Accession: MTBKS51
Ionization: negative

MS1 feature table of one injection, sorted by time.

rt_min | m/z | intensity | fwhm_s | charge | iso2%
0.05 | 100.936 | 7.6e0 | 5 | - | -
0.07 | 103.923 | 1.1e1 | 17 | - | -
0.07 | 218.873 | 6.1e0 | 7 | - | -
0.09 | 118.996 | 1.1e1 | 19 | - | -
0.09 | 173.870 | 1.1e1 | 9 | - | -
0.09 | 160.896 | 7.2e0 | 3 | - | -
0.11 | 183.011 | 1.1e1 | 5 | - | -
0.11 | 172.871 | 8.1e0 | 6 | - | -
0.11 | 235.932 | 6.1e0 | 5 | - | -
0.12 | 217.861 | 1.3e1 | 4 | - | -
0.13 | 180.898 | 6.1e0 | 5 | - | -
0.14 | 190.930 | 2.2e1 | 3 | - | -
0.14 | 134.988 | 1.7e1 | 5 | - | -
0.14 | 145.933 | 9.0e0 | 3 | - | -
0.14 | 160.896 | 7.9e0 | 7 | - | -
0.16 | 100.933 | 7.1e0 | 3 | - | -
0.16 | 117.941 | 5.2e0 | 5 | - | -
0.16 | 164.897 | 5.1e0 | 3 | - | -
0.18 | 262.862 | 1.3e1 | 5 | - | -
0.18 | 178.981 | 1.3e1 | 5 | - | -
0.19 | 164.892 | 5.1e0 | 3 | - | -
0.20 | 210.949 | 6.6e0 | 4 | - | -
0.21 | 101.936 | 4.6e0 | 3 | - | -
0.22 | 116.927 | 1.1e1 | 5 | - | -
0.22 | 145.929 | 8.1e0 | 6 | - | -
0.22 | 146.895 | 7.1e0 | 4 | - | -
0.23 | 105.936 | 5.1e0 | 4 | - | -
0.23 | 151.927 | 4.1e0 | 7 | - | -
0.25 | 190.931 | 1.7e1 | 6 | - | -
0.25 | 210.952 | 7.1e0 | 2 | - | -
0.26 | 206.979 | 2.3e1 | 3 | - | -
0.30 | 218.873 | 8.1e0 | 7 | - | -
0.30 | 101.952 | 6.1e0 | 5 | - | -
0.30 | 183.013 | 1.3e1 | 5 | - | -
0.31 | 230.886 | 5.1e0 | 4 | - | -
0.33 | 160.899 | 9.7e0 | 4 | - | -
0.34 | 146.936 | 1.3e1 | 6 | - | -
0.36 | 162.984 | 1.6e1 | 5 | - | -
0.37 | 159.903 | 7.1e0 | 5 | - | -
0.37 | 172.884 | 4.1e0 | 5 | - | -
